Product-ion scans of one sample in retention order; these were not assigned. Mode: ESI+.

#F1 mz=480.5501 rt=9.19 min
90.9725		13
108.9301		13
124.1522		10
132.9867		7
140.9023		9
158.9602		11
167.0097		8
167.0431		12
168.0389		12
176.0300		10
176.0670		8
184.8851		10
187.1268		5
196.9218		5
234.1506		6
240.8536		6
242.8415		10
256.9023		13
270.3054		7
280.0763		13
326.0826		8
337.1161		7
340.3064		6
353.2888		13
363.3358		10
366.2061		9
413.1016		11
415.1810		10
446.2087		10
448.3992		7
480.5479		100

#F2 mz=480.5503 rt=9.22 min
80.9482		14
82.9445		9
90.9744		12
107.9634		15
135.0002		13
184.8904		12
186.9012		13
198.1372		10
198.8598		13
213.0139		17
216.9161		7
240.2586		9
242.8694		6
243.2785		13
256.3069		16
262.8727		11
269.0845		10
270.3185		18
277.2159		11
284.3376		11
299.0719		9
328.2870		8
337.1115		8
391.1819		11
413.2027		8
422.2591		14
464.5081		25
480.5507		100

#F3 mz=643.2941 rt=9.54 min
99.1100		5
124.0902		4
135.0025		3
185.1334		4
224.0026		4
230.9796		4
235.0548		3
256.8195		4
258.1529		5
279.1091		4
281.1256		5
285.8078		5
292.1304		4
300.8037		5
312.8304		4
326.8622		4
344.1274		8
362.7639		5
375.1672		4
386.1889		4
389.3480		4
395.8788		5
395.9658		6
406.7826		4
432.7608		3
437.1222		4
459.1808		5
459.8200		4
510.1724		5
511.1847		4
552.3726		4
568.2441		4
615.8055		4
623.3177		9
625.6814		4
643.2934		100

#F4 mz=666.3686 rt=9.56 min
176.0564		13
216.9217		11
223.0526		17
223.0871		11
239.0399		12
243.1747		12
256.8991		11
271.2076		11
272.1978		12
279.1169		20
295.1085		11
295.1621		11
299.1406		12
335.1788		25
418.9933		11
433.1474		26
453.1204		14
458.2993		11
509.1848		59
510.1835		16
511.1909		14
521.1132		11
533.3965		11
565.1112		11
565.1915		12
565.2490		11
565.3002		12
566.2548		15
578.8988		10
621.3160		100
622.3116		43
623.3029		12
623.3372		13
625.3879		11
646.6591		11
648.9967		11

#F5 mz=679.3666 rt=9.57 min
107.9676		7
121.1041		7
140.0260		6
159.0779		6
175.0189		8
199.1461		7
213.1621		7
215.1411		6
215.1688		6
223.0500		17
241.0633		7
241.2737		8
242.1947		6
269.2446		7
271.2065		23
272.2143		8
279.1135		41
280.1155		17
281.1689		6
335.1760		59
336.1727		11
453.1223		12
454.1255		7
467.1688		6
509.1872		100
510.1931		14
511.1908		8
550.1981		10
565.2500		44
566.2562		9
620.2341		7
621.3128		64
622.3193		21
623.3202		11
643.2950		21
661.3071		12

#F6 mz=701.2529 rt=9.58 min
84.0909		8
84.9113		7
117.0881		9
120.0056		7
127.0776		7
133.0602		8
139.0703		10
177.0885		8
178.0962		9
184.0730		17
185.0751		9
186.1276		10
219.0028		7
258.1660		9
265.2732		6
271.2151		7
280.2231		7
284.1033		9
314.3091		7
339.2865		9
380.1190		8
390.1411		9
390.2668		8
391.1037		7
436.1589		9
438.9616		7
510.1852		8
512.1988		6
520.5104		7
589.9865		8
605.4168		8
622.2904		8
643.2917		100
643.3862		7
644.2979		32
645.2999		10

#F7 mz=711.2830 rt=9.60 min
89.1053		19
90.0895		11
95.0598		11
117.0881		14
226.9731		14
241.0700		12
271.1974		13
279.1132		13
284.8176		12
285.8317		12
301.1283		11
335.1921		14
338.1065		12
347.2437		12
370.7401		11
387.1080		13
409.2647		17
413.2639		11
439.1992		12
468.8936		12
470.0479		11
478.9205		12
487.1123		13
495.2939		11
509.1876		22
534.0725		12
565.2573		28
586.3130		12
643.2969		100
643.4339		12
644.2208		11
644.2911		76
644.4024		13
645.3076		22
661.3069		12
662.3090		12

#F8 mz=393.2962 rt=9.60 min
70.8765		10
115.9423		5
143.1817		10
148.9281		7
149.0229		100
149.0470		13
150.0240		15
167.0331		13
184.8930		6
198.8651		7
247.1139		11
281.1257		9
281.1797		7
293.1442		9
345.1243		4
393.2942		8

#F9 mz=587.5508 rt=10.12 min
80.9482		12
82.9437		15
87.9773		11
90.9770		31
131.0818		14
147.0393		14
148.0389		10
162.0429		13
162.9983		12
175.0293		11
176.0675		24
184.8875		21
186.8796		13
203.9436		11
216.9235		11
223.9848		10
227.1916		12
234.0230		10
234.9972		11
240.1447		13
250.1777		19
276.0060		12
284.8173		11
305.1569		11
324.1831		12
326.8300		14
337.1930		12
364.7926		12
395.8038		10
397.8790		11
402.1690		10
426.0792		12
448.9722		13
473.4499		12
488.3412		10
587.5499		100

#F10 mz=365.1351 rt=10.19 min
46.0067		71
72.9549		40
82.9491		100
90.9764		93
133.0648		92
135.0419		64
156.1358		69
160.0298		69
161.0197		67
167.0844		57
168.0546		40
171.0676		62
176.0777		68
178.0192		57
184.8930		49
185.8809		69
197.0894		42
217.1357		72
226.9490		65
227.9564		71
232.0899		86
241.1594		74
256.2543		74
265.1081		71
271.1431		69
285.3310		53
299.0619		40
307.2859		51
328.1072		53

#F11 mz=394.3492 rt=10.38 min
68.9106		8
90.9745		8
98.9222		8
109.0672		9
133.0855		5
134.0948		36
135.1028		14
135.1228		8
138.9039		6
151.0754		5
158.9637		10
169.0405		8
190.0399		9
199.0900		5
200.1376		8
200.9512		7
210.1277		9
213.1556		8
226.9521		11
239.1017		8
252.1770		5
261.1515		6
280.1066		5
283.2228		6
294.1558		5
309.2091		5
314.0731		7
322.2529		9
323.2603		13
338.1320		5
339.0501		5
347.6956		6
380.3245		5
391.8039		6
392.4062		5
394.3460		100

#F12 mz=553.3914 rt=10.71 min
80.9476		28
88.9007		15
104.0122		18
135.0001		12
147.0102		16
157.0112		18
158.9626		13
162.9981		13
172.0282		13
189.8506		14
216.9190		18
217.0854		12
226.2545		18
226.9531		19
245.9056		13
271.1657		12
271.3163		12
273.0907		13
282.3198		13
283.3194		13
296.2560		12
298.2988		12
309.2646		17
312.1719		20
313.1801		100
314.1824		20
322.8777		13
333.0078		16
383.9380		13
394.4047		13
414.9785		12
494.5716		22
522.0893		14
550.6304		55
551.6291		27
553.3949		12

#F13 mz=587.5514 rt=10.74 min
90.9739		9
123.8713		11
138.9087		10
152.0080		8
162.0457		11
184.9987		7
196.8609		9
199.1351		7
210.0502		9
216.9210		12
226.9587		10
237.9752		7
255.1027		7
265.9183		11
281.0627		8
282.2738		11
284.9051		10
289.0844		9
315.1772		9
323.0036		10
326.7731		7
329.2429		8
335.1670		8
358.8377		8
392.9582		11
395.0100		10
395.9588		9
403.8139		10
404.9772		10
413.2643		9
418.3720		8
429.1302		8
520.2662		8
541.4165		9
561.3384		9
587.5503		100

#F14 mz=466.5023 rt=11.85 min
88.0763		11
96.9218		10
97.1019		10
102.0889		13
109.1026		7
133.0833		11
135.0016		10
149.1012		9
160.0300		6
162.9986		13
181.0025		11
184.8986		8
185.8866		6
188.9263		11
193.0776		7
198.0229		7
214.2098		10
214.2164		7
226.0099		8
233.0209		7
235.0524		10
239.1481		9
240.2684		9
242.2458		8
242.2786		10
252.8944		6
254.9344		6
262.1325		9
270.9896		9
300.8147		7
338.3334		6
422.3662		8
450.1700		10
464.2393		11
464.3936		6
466.4960		100

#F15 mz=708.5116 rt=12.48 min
90.9706		12
117.0965		18
137.0938		14
147.0114		14
158.9601		14
162.9981		12
175.0291		13
190.0231		15
200.9547		13
215.9211		13
218.9208		38
226.9726		17
242.8476		16
268.0320		14
272.0403		16
298.0172		26
302.0045		14
309.1247		16
310.8747		13
337.0320		12
349.1830		14
383.1514		14
418.1146		14
495.2659		36
496.2693		25
496.3464		12
510.8581		15
537.2000		14
551.3295		72
555.8397		12
607.3913		100
608.3910		62
643.5032		13
655.1183		12
663.4522		62
664.4561		40

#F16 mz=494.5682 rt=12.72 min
85.1001		2
87.9905		2
90.9793		2
97.1058		2
104.0119		2
105.0057		2
147.0132		2
153.1350		1
158.9630		3
162.0492		2
162.9960		5
174.9875		2
181.8942		2
184.8904		2
186.1848		2
189.0137		1
204.0575		2
230.9921		1
233.0269		1
233.0876		2
242.2445		2
242.2859		3
243.2511		3
244.8505		1
251.0515		2
255.9511		2
256.0147		1
270.3128		3
271.3267		2
278.0279		2
303.1638		1
309.1220		2
328.3957		2
475.9194		2
492.5538		3
494.5675		100

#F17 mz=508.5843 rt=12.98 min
90.9779		5
134.0254		5
147.0132		10
152.9655		4
160.0303		6
163.0140		5
168.8678		5
168.9996		5
175.0299		4
176.0624		11
180.9894		4
184.1967		4
195.9753		4
196.1172		4
212.8922		5
216.9241		4
216.9606		5
226.9516		5
228.0921		5
229.1893		4
237.1207		6
242.2888		6
243.0067		5
243.2949		4
245.1403		5
248.0435		4
277.0614		5
293.1278		4
303.1089		6
310.0040		7
348.1341		5
363.2463		4
371.1578		4
492.5579		4
505.1297		4
508.5850		100

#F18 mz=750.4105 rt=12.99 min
115.1136		8
132.9895		11
142.8397		10
158.9558		9
175.0352		10
216.9232		45
226.9485		34
233.0243		12
240.1239		8
245.9221		8
269.9994		8
310.8411		9
318.8871		14
326.7484		8
331.6755		8
339.2927		8
342.8768		10
349.0435		9
352.8009		8
353.8996		9
390.0480		8
393.9958		8
410.8644		8
420.8890		9
475.1616		9
480.8639		10
511.8133		10
517.0074		11
610.6930		10
704.5241		9
709.3813		100
709.4637		8
710.3879		35
711.3829		42
712.3826		17
713.3862		12

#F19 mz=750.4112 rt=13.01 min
90.9746		16
135.0028		10
158.9599		10
176.0595		9
190.0237		11
216.8549		13
216.9214		30
216.9516		10
226.9494		37
229.1318		9
230.9560		10
280.9694		9
285.0830		10
320.9561		9
352.7992		11
352.8981		27
362.9227		10
365.9904		11
371.1693		9
385.8579		9
395.2551		9
413.8789		10
422.8731		9
453.7921		9
457.7858		9
462.1473		12
479.8525		10
485.0573		11
563.8139		9
709.3865		100
709.4854		26
710.3839		54
710.5195		11
711.3816		40
711.5054		11
712.3892		30

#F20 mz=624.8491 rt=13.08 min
90.9785		12
158.9653		27
172.0132		10
200.9525		14
216.9227		50
217.9249		10
218.9139		16
221.1591		13
224.0211		11
226.9510		100
238.1165		14
238.9485		10
244.8445		8
284.8986		10
290.9399		9
291.8731		15
294.9398		12
295.9047		11
298.0046		13
313.8448		9
337.1391		11
341.0120		10
351.8455		9
352.7875		10
354.8932		11
362.8673		10
363.0908		11
404.7696		11
414.1744		13
430.9568		11
437.7847		9
443.2463		9
449.3610		9
475.7768		10
495.5692		13
545.2583		10

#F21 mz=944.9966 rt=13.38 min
108.0027		36
127.0865		46
140.0636		29
158.9653		34
216.9277		33
268.9183		59
285.8280		31
308.9293		21
418.8795		42
526.5824		31
549.6522		22
562.6945		28
655.6736		36
665.6885		26
678.6866		44
703.5617		28
717.7000		26
723.7305		53
728.5248		36
740.1822		32
742.7589		43
744.6454		33
789.6463		32
802.6086		43
804.6824		32
811.3163		40
813.5487		48
818.5062		34
824.4716		26
827.5396		29
839.5461		29
843.4789		29
866.4145		26
871.5126		25
908.6486		23
944.9907		100

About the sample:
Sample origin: Homo sapiens
Acquired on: maXis
Method: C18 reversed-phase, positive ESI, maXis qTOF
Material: mouth rinse
Data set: Cross Sectional CF Sputum Samples
